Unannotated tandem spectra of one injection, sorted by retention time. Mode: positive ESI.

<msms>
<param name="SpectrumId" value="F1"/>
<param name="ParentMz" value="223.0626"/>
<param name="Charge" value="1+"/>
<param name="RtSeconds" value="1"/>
<mz>69.0694 73.0463 81.0694 84.9591 91.0567 107.0845 166.9448 167.0840 169.0342 178.9470 191.0006 192.9630 192.9816 196.9746 207.0321 208.9571 209.0104 223.0621</mz>
<ab>35 186 32 47 198 26 38 28 29 29 58 99 34 29 156 29 999 117</ab>
</msms>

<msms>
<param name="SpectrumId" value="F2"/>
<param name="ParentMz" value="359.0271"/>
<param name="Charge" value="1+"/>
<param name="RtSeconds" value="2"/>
<mz>57.0695 61.0098 62.9892 71.9520 73.0460 75.0251 75.0430 91.0564 145.0330 150.0223 287.0042 289.0026 324.9853 326.9695 341.0166 342.9953 344.9750 359.0265</mz>
<ab>25 35 19 13 706 15 13 871 11 13 19 18 156 12 84 171 141 999</ab>
</msms>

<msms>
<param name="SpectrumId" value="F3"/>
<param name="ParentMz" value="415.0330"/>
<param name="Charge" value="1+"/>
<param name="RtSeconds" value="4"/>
<mz>61.0098 62.9891 73.0460 75.0254 79.0203 91.0564 93.0359 109.0671 167.0546 250.9369 313.2029 326.9641 331.2144 344.9258 344.9746 345.0234 362.9840 415.0348</mz>
<ab>22 17 492 17 17 999 26 25 17 18 45 48 31 28 991 25 21 256</ab>
</msms>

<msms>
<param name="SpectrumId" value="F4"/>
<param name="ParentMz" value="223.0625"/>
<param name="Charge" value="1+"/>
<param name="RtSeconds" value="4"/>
<mz>55.9342 67.0538 73.0463 84.9587 89.1003 91.0565 164.9659 166.9443 180.9600 184.9549 194.9397 198.9704 208.0312 208.9550 209.0103 210.0104</mz>
<ab>99 87 183 92 85 126 88 450 391 163 159 225 130 194 253 999</ab>
</msms>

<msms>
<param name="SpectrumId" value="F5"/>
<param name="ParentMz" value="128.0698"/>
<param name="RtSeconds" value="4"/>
<mz>51.9397 53.0383 54.0337 55.0538 57.0443 65.0380 67.0411 69.0332 70.0645 72.0440 78.0458 80.0490 82.0644 86.9920 100.0748 102.0455 110.0592 128.0702</mz>
<ab>66 85 72 477 157 43 81 38 462 45 47 70 999 50 417 101 92 388</ab>
</msms>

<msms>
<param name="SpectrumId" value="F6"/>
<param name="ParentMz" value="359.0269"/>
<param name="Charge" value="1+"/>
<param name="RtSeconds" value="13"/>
<mz>57.0694 58.0230 61.0097 71.0848 73.0460 75.0254 75.0425 91.0564 93.0533 95.0846 324.9847 326.9648 330.8694 341.0173 342.9953 344.9747 359.0265</mz>
<ab>24 11 23 14 695 13 18 800 21 21 126 22 13 98 169 153 999</ab>
</msms>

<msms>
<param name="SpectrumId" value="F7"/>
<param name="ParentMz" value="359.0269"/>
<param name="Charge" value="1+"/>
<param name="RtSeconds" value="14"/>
<mz>71.0848 71.1015 73.0460 74.0456 74.0496 91.0564 92.0554 325.9853 342.0177 343.9960 345.9744</mz>
<ab>82 63 794 166 144 999 108 165 121 313 203</ab>
</msms>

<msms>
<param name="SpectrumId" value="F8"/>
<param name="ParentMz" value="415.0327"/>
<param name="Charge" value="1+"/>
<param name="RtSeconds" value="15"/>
<mz>61.0099 62.9891 73.0460 75.0253 91.0564 105.0723 109.0666 167.0540 313.2020 326.9657 329.9530 331.2138 344.9254 344.9745 345.0244 360.8469 399.0011 415.0347</mz>
<ab>17 27 472 28 999 14 13 30 37 52 14 37 32 911 27 15 16 213</ab>
</msms>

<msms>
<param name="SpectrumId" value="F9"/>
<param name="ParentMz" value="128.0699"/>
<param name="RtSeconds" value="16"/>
<mz>51.9398 53.0383 54.0336 55.0538 56.0491 57.0443 67.0412 68.0488 68.9816 70.0645 72.0440 82.0644 84.0442 86.0592 100.0749 102.0456 110.0594 128.0702</mz>
<ab>68 48 81 381 48 186 96 45 56 520 58 999 44 73 481 67 80 362</ab>
</msms>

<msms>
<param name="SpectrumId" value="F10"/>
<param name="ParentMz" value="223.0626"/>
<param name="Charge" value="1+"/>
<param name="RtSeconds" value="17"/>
<mz>53.0467 55.9338 73.0461 84.9589 91.0565 122.0291 166.9449 180.9602 184.9550 194.9410 198.9701 208.0328 208.9550 209.0106 210.0107</mz>
<ab>88 98 145 140 142 96 302 376 156 110 203 123 314 175 999</ab>
</msms>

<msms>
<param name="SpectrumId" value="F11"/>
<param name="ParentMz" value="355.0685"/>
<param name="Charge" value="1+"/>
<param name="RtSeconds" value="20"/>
<mz>61.0100 73.0460 74.0456 74.0496 84.9075 91.0564 92.0560 107.9653 109.9461 129.0554 241.0260 267.9985 268.9768 269.9779 285.0085 286.0086 286.0453 304.0189</mz>
<ab>36 709 152 63 21 999 169 25 22 23 21 35 44 151 244 707 24 47</ab>
</msms>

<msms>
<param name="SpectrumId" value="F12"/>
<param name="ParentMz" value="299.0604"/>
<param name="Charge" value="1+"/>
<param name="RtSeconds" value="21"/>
<mz>57.0693 73.0462 80.9674 84.9590 91.0566 267.9981 284.0293</mz>
<ab>221 68 65 87 125 383 999</ab>
</msms>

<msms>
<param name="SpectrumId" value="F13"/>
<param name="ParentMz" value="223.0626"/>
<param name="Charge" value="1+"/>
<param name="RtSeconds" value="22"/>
<mz>72.0439 73.0463 84.9591 87.0747 90.0974 91.0565 102.1258 164.9655 166.9447 180.9603 184.9550 194.9393 198.9701 208.0340 208.9553 209.0117 210.0108</mz>
<ab>154 100 175 91 88 127 101 144 424 444 220 147 209 155 238 147 999</ab>
</msms>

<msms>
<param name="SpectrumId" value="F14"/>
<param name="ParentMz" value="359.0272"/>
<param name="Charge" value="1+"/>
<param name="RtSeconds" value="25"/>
<mz>57.0694 61.0098 62.9891 73.0460 75.0253 79.0203 85.1004 91.0564 93.0363 139.0890 289.0028 324.9851 341.0176 342.9951 344.9751 359.0266</mz>
<ab>16 25 10 620 21 11 10 735 9 9 13 121 94 159 114 999</ab>
</msms>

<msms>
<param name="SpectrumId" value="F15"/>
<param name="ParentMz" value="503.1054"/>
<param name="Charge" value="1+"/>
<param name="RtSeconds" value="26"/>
<mz>73.0463 91.0568 99.1127 107.9658 149.0440 167.0545 221.0832 225.0424 239.0939 265.0161 281.0504 283.0297 299.0600 299.1158 326.9648 344.9740 359.0262 415.0336</mz>
<ab>275 291 13 21 293 677 22 17 156 13 101 66 999 17 19 301 127 139</ab>
</msms>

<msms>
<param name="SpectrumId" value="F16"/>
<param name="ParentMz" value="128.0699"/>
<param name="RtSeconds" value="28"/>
<mz>51.9395 53.0380 54.0334 55.0173 55.0537 56.0492 57.0442 65.0382 67.0410 70.0644 80.0488 82.0643 86.0594 100.0748 102.0456 105.0025 110.0589 128.0700</mz>
<ab>56 42 87 41 413 41 185 45 117 473 59 999 74 481 50 44 86 334</ab>
</msms>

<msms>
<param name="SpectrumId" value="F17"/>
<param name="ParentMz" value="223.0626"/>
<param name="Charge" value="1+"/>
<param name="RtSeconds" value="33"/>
<mz>56.9645 67.0539 73.0463 83.0492 84.9590 91.0567 107.0847 151.0226 166.9450 169.0342 178.9463 180.9607 184.9546 190.9988 192.9634 207.0322 209.0106 223.0629</mz>
<ab>29 35 224 22 59 237 39 21 21 31 38 26 23 33 93 182 999 146</ab>
</msms>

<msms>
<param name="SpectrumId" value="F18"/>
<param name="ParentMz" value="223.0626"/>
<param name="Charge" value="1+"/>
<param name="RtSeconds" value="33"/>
<mz>55.9341 56.9644 69.0594 73.0461 81.9537 91.0564 151.1614 166.9443 180.9602 184.9554 198.9701 208.0311 208.9551 209.0099 210.0106 212.9504 215.8948</mz>
<ab>87 74 83 135 71 93 78 403 392 155 211 113 265 123 999 92 86</ab>
</msms>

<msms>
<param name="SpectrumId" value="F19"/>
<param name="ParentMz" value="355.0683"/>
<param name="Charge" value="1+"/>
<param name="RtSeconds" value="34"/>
<mz>61.0099 73.0461 74.0456 74.0496 75.0254 91.0565 92.0561 92.0615 181.8524 198.1147 243.8960 267.9982 268.9784 269.9774 285.0081 286.0087 304.0190</mz>
<ab>32 715 112 68 30 999 149 34 26 26 23 33 73 145 261 661 24</ab>
</msms>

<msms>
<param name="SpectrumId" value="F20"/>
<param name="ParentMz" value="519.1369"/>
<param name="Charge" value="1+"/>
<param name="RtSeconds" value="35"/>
<mz>73.0460 91.0564 107.9657 149.0436 167.0540 221.0832 223.0620 225.0415 239.0933 265.8267 281.0499 283.0288 299.0600 326.9620 344.9746 355.6630 359.0262 415.0352</mz>
<ab>192 219 18 225 406 19 50 67 108 17 104 71 999 18 236 13 110 100</ab>
</msms>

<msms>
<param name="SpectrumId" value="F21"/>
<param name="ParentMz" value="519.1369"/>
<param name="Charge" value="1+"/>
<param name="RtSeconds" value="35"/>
<mz>73.0461 91.0565 107.9660 149.0437 150.0439 167.0542 168.0553 239.0933 281.0507 282.0521 284.0297 299.0603 300.0610 344.9747 345.9759 359.0240 360.0285 416.0371</mz>
<ab>350 354 179 275 144 580 216 96 108 134 85 802 999 206 294 90 117 145</ab>
</msms>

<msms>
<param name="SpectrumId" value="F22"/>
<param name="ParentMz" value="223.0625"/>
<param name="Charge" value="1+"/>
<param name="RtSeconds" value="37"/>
<mz>55.9338 73.0460 84.9590 91.0564 94.0250 139.0676 166.9444 180.9604 184.9548 194.9394 198.9713 208.0320 208.9551 209.0096 210.0105 216.9402</mz>
<ab>97 83 129 227 81 85 378 350 194 160 227 132 273 202 999 91</ab>
</msms>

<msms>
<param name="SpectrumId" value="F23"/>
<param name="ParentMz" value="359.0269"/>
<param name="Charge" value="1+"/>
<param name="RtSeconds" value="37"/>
<mz>57.0694 61.9662 73.0461 74.0456 74.0498 91.0565 92.0563 179.0823 216.7750 250.7987 325.9858 342.0178 343.9961 345.9763</mz>
<ab>99 47 726 121 107 999 161 51 62 52 175 153 267 203</ab>
</msms>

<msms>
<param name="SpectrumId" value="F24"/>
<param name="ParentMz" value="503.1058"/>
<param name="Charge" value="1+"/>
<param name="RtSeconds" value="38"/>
<mz>73.0461 91.0565 107.9658 149.0437 150.0440 167.0543 168.0544 239.0937 240.0948 281.0491 282.0507 299.0601 300.0607 344.9738 345.9755 359.0261 360.0269 416.0346</mz>
<ab>408 405 129 406 134 884 308 146 108 108 87 832 999 226 322 77 153 270</ab>
</msms>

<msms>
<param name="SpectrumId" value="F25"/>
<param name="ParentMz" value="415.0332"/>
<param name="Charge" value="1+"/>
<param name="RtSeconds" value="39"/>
<mz>55.9697 61.0097 62.9891 70.9087 73.0460 75.0253 84.9588 91.0564 313.2023 326.9648 331.2115 344.9262 344.9743 399.0051 415.0348</mz>
<ab>14 22 14 13 660 23 12 937 45 69 21 30 999 23 236</ab>
</msms>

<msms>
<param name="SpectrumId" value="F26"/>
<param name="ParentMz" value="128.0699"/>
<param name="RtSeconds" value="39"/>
<mz>53.0383 54.0334 55.0538 57.0442 67.0412 70.0645 71.0485 72.0437 78.0463 80.0489 80.0574 82.0644 100.0748 102.0458 105.0026 110.0593 118.0343 128.0701</mz>
<ab>53 79 446 216 72 524 52 52 38 77 42 999 566 78 84 105 49 403</ab>
</msms>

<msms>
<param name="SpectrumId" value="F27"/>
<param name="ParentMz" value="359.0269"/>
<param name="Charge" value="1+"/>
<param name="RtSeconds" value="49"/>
<mz>57.0692 61.0099 71.0848 73.0460 75.0252 78.0340 85.1000 91.0564 93.0535 95.0846 109.0670 172.0582 324.9852 326.9625 341.0171 342.9954 344.9749 359.0266</mz>
<ab>32 24 30 678 15 11 12 845 23 14 11 12 116 17 80 164 149 999</ab>
</msms>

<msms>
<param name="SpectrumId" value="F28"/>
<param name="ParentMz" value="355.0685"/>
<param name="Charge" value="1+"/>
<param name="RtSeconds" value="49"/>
<mz>56.0689 61.0100 73.0461 74.0457 74.0496 75.0254 91.0565 92.0561 105.0721 153.1915 268.9776 269.9778 285.0083 286.0086 304.0186</mz>
<ab>23 41 725 94 60 27 999 167 22 24 71 132 304 677 40</ab>
</msms>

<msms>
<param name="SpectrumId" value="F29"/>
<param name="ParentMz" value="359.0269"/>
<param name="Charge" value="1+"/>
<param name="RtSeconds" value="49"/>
<mz>71.0851 73.0461 74.0456 91.0566 92.0561 169.0604 325.9858 342.0173 343.9951 345.9747</mz>
<ab>93 790 141 999 179 53 250 166 211 180</ab>
</msms>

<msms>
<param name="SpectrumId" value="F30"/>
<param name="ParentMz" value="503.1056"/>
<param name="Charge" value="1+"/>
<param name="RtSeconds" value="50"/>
<mz>73.0464 91.0568 107.9663 149.0441 167.0546 221.0834 239.0936 265.0168 281.0508 283.0293 299.0601 299.1168 324.9862 342.9930 344.9745 359.0265 415.0335 500.1371</mz>
<ab>260 288 16 292 683 35 144 13 108 67 999 16 17 17 327 138 130 14</ab>
</msms>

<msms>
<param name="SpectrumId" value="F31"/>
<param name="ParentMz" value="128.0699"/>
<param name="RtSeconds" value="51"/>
<mz>51.9397 53.0381 54.0333 55.0175 55.0537 57.0442 65.0380 67.0412 68.0489 70.0645 72.0438 82.0644 86.0593 100.0748 102.0456 110.0593 128.0701</mz>
<ab>49 56 57 36 435 156 56 107 58 527 49 999 50 389 49 83 336</ab>
</msms>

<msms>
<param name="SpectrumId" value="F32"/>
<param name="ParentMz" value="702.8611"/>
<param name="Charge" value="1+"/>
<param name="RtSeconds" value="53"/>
<mz>90.9761 158.9632 226.9502 294.9375 362.9242 430.9110</mz>
<ab>409 461 999 36 95 14</ab>
</msms>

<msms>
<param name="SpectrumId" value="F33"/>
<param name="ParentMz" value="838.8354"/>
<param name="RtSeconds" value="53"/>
<mz>90.9761 158.9632 226.9503 294.9377 362.9245 430.9113</mz>
<ab>337 377 999 50 192 68</ab>
</msms>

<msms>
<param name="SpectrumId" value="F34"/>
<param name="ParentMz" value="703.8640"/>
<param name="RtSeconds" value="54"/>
<mz>90.9761 91.9796 158.9632 159.9667 226.9502 227.9536 294.9379 295.9408 362.9242 363.9279 430.9112</mz>
<ab>536 48 510 107 999 386 27 14 73 63 11</ab>
</msms>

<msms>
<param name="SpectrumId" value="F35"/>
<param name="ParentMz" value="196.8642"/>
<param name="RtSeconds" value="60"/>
<mz>65.0105 80.9471 82.0368 135.0518 137.0675 138.0515 162.0627 163.0465 179.0891 180.0731</mz>
<ab>19 999 37 19 250 247 109 18 305 148</ab>
</msms>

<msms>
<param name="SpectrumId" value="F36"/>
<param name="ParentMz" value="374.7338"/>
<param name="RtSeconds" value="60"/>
<mz>80.9471 82.9441 112.8949 138.9055 140.9025 159.0496 173.0290 182.9993 191.0394 191.0755 196.8645 198.8612 200.0396 200.8582 201.0427 206.8929 219.0819 256.8192</mz>
<ab>957 319 23 100 96 13 30 34 999 85 48 98 41 31 46 17 108 14</ab>
</msms>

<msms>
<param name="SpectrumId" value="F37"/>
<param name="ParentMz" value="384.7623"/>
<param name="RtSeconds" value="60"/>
<mz>80.9471 82.9441 120.0022 138.9056 140.9024 164.0282 173.0287 175.0656 191.0394 198.8612 200.0397 200.8582 201.0425 207.0134 208.8893 214.0048 216.0133 270.9789</mz>
<ab>221 140 13 14 28 12 24 22 999 26 88 13 13 45 14 12 30 12</ab>
</msms>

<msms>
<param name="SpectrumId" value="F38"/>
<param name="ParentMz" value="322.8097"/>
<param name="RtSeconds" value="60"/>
<mz>80.9471 81.0321 82.9444 84.0804 90.9756 98.0956 138.9053 169.9845 175.0655 177.0234 179.0310 191.0394 196.8643 205.0420 205.0908 207.0131 217.9834 289.0725</mz>
<ab>999 20 22 18 25 115 56 27 21 39 18 130 51 18 44 288 18 18</ab>
</msms>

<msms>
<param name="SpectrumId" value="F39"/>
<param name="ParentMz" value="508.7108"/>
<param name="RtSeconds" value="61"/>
<mz>104.1064 120.0025 162.0130 164.0286 173.0289 191.0395 192.0426 193.0440 200.0398 221.0176 222.0212 280.0909 281.0938 282.0549 330.0633 359.0890 368.0908 382.0558</mz>
<ab>154 33 225 84 35 999 105 27 300 272 26 285 34 92 28 28 48 32</ab>
</msms>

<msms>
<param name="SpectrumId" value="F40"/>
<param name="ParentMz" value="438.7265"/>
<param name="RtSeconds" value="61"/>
<mz>80.9471 82.9439 173.0299 184.0218 191.0393 200.0389 207.0130 213.0214 231.0316 352.9753 381.0725</mz>
<ab>63 42 51 32 999 44 209 172 134 31 306</ab>
</msms>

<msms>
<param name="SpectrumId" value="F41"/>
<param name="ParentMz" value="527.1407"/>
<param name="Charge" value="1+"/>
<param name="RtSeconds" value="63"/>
<mz>112.8973 126.9720 191.0391 220.0658 359.0917</mz>
<ab>44 49 999 171 167</ab>
</msms>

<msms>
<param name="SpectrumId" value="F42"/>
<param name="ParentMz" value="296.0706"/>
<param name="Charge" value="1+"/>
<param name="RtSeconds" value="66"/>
<mz>62.9812 116.9912 132.0388 134.0179 143.0307 146.0176 176.0285 206.0386 216.0605</mz>
<ab>149 11 133 176 48 18 999 15 11</ab>
</msms>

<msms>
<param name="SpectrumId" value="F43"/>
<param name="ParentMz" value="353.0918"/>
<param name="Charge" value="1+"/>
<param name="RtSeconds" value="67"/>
<mz>62.9812 87.9762 104.0074 108.0410 116.9914 118.0230 158.0178 171.0494 173.0288 175.0204 176.0284 189.0599 191.0392 203.0395 215.0391 233.0496 263.0603 353.0899</mz>
<ab>106 13 49 29 110 21 125 56 20 72 16 34 156 13 97 999 14 20</ab>
</msms>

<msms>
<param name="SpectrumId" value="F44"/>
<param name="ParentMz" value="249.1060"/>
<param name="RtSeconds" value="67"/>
<mz>98.9746 101.0076 118.0853 119.0179 120.0020 129.0023 131.0179 132.0760 143.0179 147.0128 155.0179 159.0128 161.0284 173.0283 177.0233 189.0234 191.0391 204.0231</mz>
<ab>40 134 999 159 83 252 58 62 254 573 65 51 204 80 38 194 81 41</ab>
</msms>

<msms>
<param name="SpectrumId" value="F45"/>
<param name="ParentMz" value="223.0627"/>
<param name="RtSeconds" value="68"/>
<mz>56.9643 60.0439 61.0391 62.9815 73.0461 81.0693 84.9593 85.0275 91.0563 98.9745 100.9901 112.9900 131.0005 149.0111 167.0219 207.0322 209.0106 223.0628</mz>
<ab>201 31 999 23 69 23 31 30 79 63 23 25 133 282 65 47 343 22</ab>
</msms>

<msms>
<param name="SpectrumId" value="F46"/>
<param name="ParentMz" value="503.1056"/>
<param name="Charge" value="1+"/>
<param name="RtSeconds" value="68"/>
<mz>73.0463 91.0568 149.0441 167.0545 176.0396 217.9287 221.0818 225.0429 233.0494 239.0939 281.0502 283.0290 299.0599 326.9669 329.0901 344.9745 359.0265 415.0335</mz>
<ab>273 301 333 724 68 20 23 24 22 171 110 67 999 38 31 321 133 164</ab>
</msms>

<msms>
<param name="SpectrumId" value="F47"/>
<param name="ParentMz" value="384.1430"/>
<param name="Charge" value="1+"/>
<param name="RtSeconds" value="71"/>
<mz>56.9644 70.0644 77.0428 80.9471 81.0691 116.0697 136.0055 154.0165 160.0332 162.0117 172.0273 190.0376 206.0384 208.0474 251.0702 269.0801 287.0902 305.0998</mz>
<ab>24 68 20 47 33 24 25 35 51 24 128 145 73 24 31 310 999 72</ab>
</msms>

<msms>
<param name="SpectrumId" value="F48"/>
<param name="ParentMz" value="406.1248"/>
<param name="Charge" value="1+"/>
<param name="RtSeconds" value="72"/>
<mz>80.9471 81.9741 82.9445 160.0334 161.1640 226.0646 244.0775 276.0120 291.0615 307.0231 309.0719 327.0816 349.0208 388.1187 406.1302</mz>
<ab>93 50 43 256 48 58 89 100 529 49 999 88 101 107 747</ab>
</msms>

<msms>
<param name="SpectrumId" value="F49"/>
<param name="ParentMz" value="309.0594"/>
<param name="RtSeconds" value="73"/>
<mz>80.9473 84.9592 98.9747 124.9906 126.0543 130.0490 147.0748 155.0007 166.0829 173.0112 187.0563 203.0217 221.0072 221.0319 239.0424 249.0267 267.0374 280.9866</mz>
<ab>44 35 72 11 13 44 12 24 999 26 16 51 12 350 259 226 119 13</ab>
</msms>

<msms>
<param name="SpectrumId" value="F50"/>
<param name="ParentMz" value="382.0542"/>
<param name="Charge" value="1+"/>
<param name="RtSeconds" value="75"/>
<mz>69.0327 131.9492 144.9570 149.9597 157.9646 169.9646 173.9598 174.9675 187.9756 199.9748 203.9701 223.9750 237.0040 262.0757 278.0068 279.0144 291.0137 382.0541</mz>
<ab>79 77 61 59 61 123 286 39 72 93 55 39 121 105 999 213 36 120</ab>
</msms>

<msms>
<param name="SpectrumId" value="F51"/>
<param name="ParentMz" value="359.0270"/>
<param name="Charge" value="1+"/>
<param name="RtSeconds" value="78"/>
<mz>57.0693 61.0098 71.0847 73.0460 91.0564 219.0561 237.0674 245.0359 263.0467 271.0170 287.0042 289.0258 315.0062 324.9847 341.0169 342.9954 344.9743 359.0266</mz>
<ab>34 21 18 692 928 40 31 84 77 19 23 87 18 122 88 165 115 999</ab>
</msms>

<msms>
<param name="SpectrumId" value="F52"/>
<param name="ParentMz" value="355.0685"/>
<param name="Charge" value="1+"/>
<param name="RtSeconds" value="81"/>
<mz>61.0099 73.0461 74.0456 74.0497 91.0565 92.0561 97.0708 138.1265 268.9757 269.9771 285.0081 286.0087 304.0218</mz>
<ab>26 680 117 70 999 161 21 20 56 156 221 704 32</ab>
</msms>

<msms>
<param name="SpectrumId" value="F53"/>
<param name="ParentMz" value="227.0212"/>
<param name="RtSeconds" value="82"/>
<mz>55.0538 56.9644 57.0694 67.0534 69.0691 71.0846 81.0694 83.0849 109.0997 152.9508 184.9552 192.9810 209.0108 210.9887 211.0089 227.0199</mz>
<ab>158 151 125 85 120 82 78 116 77 67 102 80 210 173 136 999</ab>
</msms>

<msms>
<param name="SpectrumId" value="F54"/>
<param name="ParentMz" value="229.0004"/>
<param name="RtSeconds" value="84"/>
<mz>70.0644 86.0592 132.0645 229.0002</mz>
<ab>999 31 121 130</ab>
</msms>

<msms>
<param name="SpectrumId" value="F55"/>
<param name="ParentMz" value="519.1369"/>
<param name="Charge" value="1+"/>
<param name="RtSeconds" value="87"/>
<mz>73.0460 91.0564 149.0437 167.0542 172.7957 223.0618 225.0410 239.0936 281.0507 283.0289 299.0602 344.9745 359.0269 415.0341</mz>
<ab>151 219 175 401 15 33 76 93 104 72 999 211 91 86</ab>
</msms>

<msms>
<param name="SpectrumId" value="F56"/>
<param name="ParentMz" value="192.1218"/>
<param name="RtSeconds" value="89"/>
<mz>55.9341 56.9643 58.9945 60.0802 72.9603 76.0209 85.0099 86.9891 88.0385 100.0207 101.0046 104.9995 128.0154 128.9994 133.9760 146.0260 175.0048 192.1218</mz>
<ab>25 22 753 43 25 26 26 438 588 967 72 355 53 74 22 999 26 128</ab>
</msms>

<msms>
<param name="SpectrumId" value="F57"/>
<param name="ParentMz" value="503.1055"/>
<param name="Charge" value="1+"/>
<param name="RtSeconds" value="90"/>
<mz>73.0461 91.0565 149.0438 150.0441 162.0489 167.0543 168.0551 239.0929 240.0949 281.0505 282.0519 299.0602 300.0608 344.9757 345.9752 359.0262 360.0276 416.0362</mz>
<ab>427 553 384 154 148 907 308 154 107 139 103 853 999 205 317 79 163 263</ab>
</msms>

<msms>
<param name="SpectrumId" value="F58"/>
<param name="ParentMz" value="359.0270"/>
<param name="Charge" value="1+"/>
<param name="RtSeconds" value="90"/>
<mz>57.0694 61.0098 71.0846 73.0460 91.0563 95.0848 162.0486 203.7923 206.0482 260.0277 278.9761 324.9853 341.0164 342.9954 344.9748 359.0265</mz>
<ab>33 29 31 740 866 21 38 15 19 21 18 156 102 185 141 999</ab>
</msms>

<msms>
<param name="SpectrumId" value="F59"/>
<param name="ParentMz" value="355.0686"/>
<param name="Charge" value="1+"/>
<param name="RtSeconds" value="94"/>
<mz>72.0806 73.0461 74.0457 74.0497 91.0566 92.0560 267.9963 268.9757 269.9772 285.0082 286.0086 331.0782</mz>
<ab>36 635 115 59 999 139 31 47 142 237 615 29</ab>
</msms>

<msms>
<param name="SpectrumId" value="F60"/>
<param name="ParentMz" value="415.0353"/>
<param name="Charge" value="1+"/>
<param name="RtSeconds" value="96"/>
<mz>54.0022 61.0098 71.1048 73.0460 75.0253 78.9107 84.0754 91.0564 167.0549 297.9340 326.9653 344.9748 345.0232 399.0073 415.0351</mz>
<ab>16 27 18 702 18 16 18 948 20 25 54 999 45 20 217</ab>
</msms>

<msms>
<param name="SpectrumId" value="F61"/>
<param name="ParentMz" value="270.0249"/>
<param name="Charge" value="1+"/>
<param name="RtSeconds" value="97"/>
<mz>57.0693 90.0430 169.9848 192.0532 194.0489 198.7646 210.0634 212.0582</mz>
<ab>356 291 999 602 454 293 620 388</ab>
</msms>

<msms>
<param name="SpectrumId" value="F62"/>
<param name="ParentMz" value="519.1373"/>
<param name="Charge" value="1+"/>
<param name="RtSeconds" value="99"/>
<mz>73.0462 91.0565 149.0441 167.0545 168.0546 225.0421 239.0949 240.0939 281.0508 282.0512 284.0302 299.0603 300.0611 344.9765 345.9756 348.0979 360.0274 416.0388</mz>
<ab>274 412 268 633 177 62 99 61 108 104 97 941 999 153 247 66 108 90</ab>
</msms>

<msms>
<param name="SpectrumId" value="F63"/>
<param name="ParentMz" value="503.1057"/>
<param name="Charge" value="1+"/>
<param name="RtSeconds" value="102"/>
<mz>61.0104 73.0464 91.0568 149.0441 167.0546 177.1110 221.0834 225.0410 239.0936 281.0506 283.0288 299.0601 326.9641 342.9943 344.9744 359.0264 367.1366 415.0340</mz>
<ab>13 290 308 331 715 12 36 20 171 102 64 999 35 14 307 135 13 142</ab>
</msms>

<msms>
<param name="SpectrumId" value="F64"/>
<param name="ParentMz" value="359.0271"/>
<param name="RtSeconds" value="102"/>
<mz>57.0695 61.0099 67.9223 73.0460 75.0254 85.1005 91.0564 93.0530 95.0850 186.0470 289.0024 324.9850 341.0176 342.9957 344.9749 359.0267</mz>
<ab>21 29 12 699 14 21 854 17 17 18 17 122 89 147 128 999</ab>
</msms>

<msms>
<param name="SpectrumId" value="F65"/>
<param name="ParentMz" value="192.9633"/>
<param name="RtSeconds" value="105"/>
<mz>56.9644 84.9591 100.9903 102.9693 119.0008 120.9799 128.9852 133.0159 137.0114 146.9957 164.9685 165.0063 174.9906 183.0168</mz>
<ab>897 999 528 137 179 18 78 21 10 151 23 340 30 135</ab>
</msms>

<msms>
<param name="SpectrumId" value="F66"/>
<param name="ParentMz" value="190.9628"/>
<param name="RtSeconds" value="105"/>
<mz>56.9417 56.9643 68.9815 72.9365 86.9920 90.9470 98.9745 100.9677 100.9901 103.0231 105.0023 113.0075 116.9625 131.0179 134.9730 149.0285 162.9677 177.0234</mz>
<ab>116 382 177 77 191 104 134 74 111 154 204 124 216 999 117 247 89 136</ab>
</msms>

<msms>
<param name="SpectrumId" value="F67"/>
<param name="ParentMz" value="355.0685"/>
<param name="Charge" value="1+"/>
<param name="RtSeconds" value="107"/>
<mz>60.9441 61.0100 73.0461 74.0456 74.0497 91.0565 92.0560 92.0615 162.8041 222.2247 268.9773 269.9772 285.0082 286.0087 304.0190</mz>
<ab>26 22 624 122 56 999 127 32 25 24 40 146 223 659 25</ab>
</msms>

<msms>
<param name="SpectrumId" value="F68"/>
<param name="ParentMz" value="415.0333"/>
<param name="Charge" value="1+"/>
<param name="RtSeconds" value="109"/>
<mz>57.0120 61.0099 62.9893 73.0460 75.0254 79.0203 80.9625 91.0565 167.0545 230.9258 313.2038 326.9666 344.9257 344.9748 345.0252 399.0052 415.0353</mz>
<ab>15 23 22 673 17 20 16 880 30 16 35 57 23 999 25 17 211</ab>
</msms>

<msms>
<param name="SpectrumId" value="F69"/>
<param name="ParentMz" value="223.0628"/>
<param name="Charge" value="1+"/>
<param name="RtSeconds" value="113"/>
<mz>56.9645 67.0536 69.0695 73.0463 81.0695 84.9590 91.0568 93.0693 95.0852 98.9746 104.9073 132.9020 169.0334 191.0013 196.9739 207.0322 209.0105 223.0625</mz>
<ab>59 26 24 183 35 24 216 30 29 26 37 39 35 64 22 140 999 91</ab>
</msms>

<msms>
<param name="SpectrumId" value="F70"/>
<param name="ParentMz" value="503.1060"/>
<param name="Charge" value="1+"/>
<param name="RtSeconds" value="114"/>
<mz>73.0464 91.0568 149.0441 167.0546 194.0221 221.0830 225.0436 239.0937 281.0501 283.0285 299.0600 326.9637 341.0201 342.9939 344.9745 359.0268 415.0344 427.0590</mz>
<ab>263 286 310 597 18 36 14 157 101 77 999 29 15 20 302 126 116 16</ab>
</msms>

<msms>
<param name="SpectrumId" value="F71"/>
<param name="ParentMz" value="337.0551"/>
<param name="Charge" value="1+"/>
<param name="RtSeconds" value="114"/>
<mz>56.9643 85.9906 112.0061 114.0217 128.9849 130.0165 132.0321 162.0250 180.0354 188.0048 198.0455 206.0147 206.0371 224.0252 242.0357 292.0323 320.0275 337.0547</mz>
<ab>474 95 323 126 19 178 79 322 276 52 20 632 34 999 70 46 28 219</ab>
</msms>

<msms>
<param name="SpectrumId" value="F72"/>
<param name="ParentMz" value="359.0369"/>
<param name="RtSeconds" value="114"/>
<mz>57.0695 61.0098 71.0849 73.0460 75.0255 91.0563 95.0848 96.9568 227.9969 324.9848 341.0165 342.9950 344.9744</mz>
<ab>29 35 25 849 20 999 22 18 22 171 120 220 179</ab>
</msms>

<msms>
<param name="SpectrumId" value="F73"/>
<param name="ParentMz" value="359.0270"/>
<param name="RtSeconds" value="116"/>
<mz>57.0696 61.0100 62.9893 71.0848 73.0460 75.0253 91.0564 93.0534 116.1512 133.9121 202.1216 255.2014 324.9851 341.0170 342.9951 344.9748 359.0266</mz>
<ab>16 22 10 11 671 20 808 16 11 13 12 10 128 92 168 152 999</ab>
</msms>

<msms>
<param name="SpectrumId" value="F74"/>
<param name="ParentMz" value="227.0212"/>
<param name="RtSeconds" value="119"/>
<mz>55.0538 56.9643 57.0696 58.0553 69.0693 81.0693 83.0847 84.9593 95.0845 166.9443 184.9548 192.9795 208.9558 209.0113 210.9889 211.0090 227.0201</mz>
<ab>190 150 144 75 172 88 125 86 97 270 94 84 125 115 242 125 999</ab>
</msms>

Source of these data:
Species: Homo sapiens
Acquired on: Orbitrap Fusion Lumos
Preparation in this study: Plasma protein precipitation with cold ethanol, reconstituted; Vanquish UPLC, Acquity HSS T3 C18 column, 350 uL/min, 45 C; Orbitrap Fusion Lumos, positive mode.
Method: C18 HSS T3, positive mode
Extract: cold ethanol protein precipitation
Material: plasma (NIST SRM 1950)
Dataset: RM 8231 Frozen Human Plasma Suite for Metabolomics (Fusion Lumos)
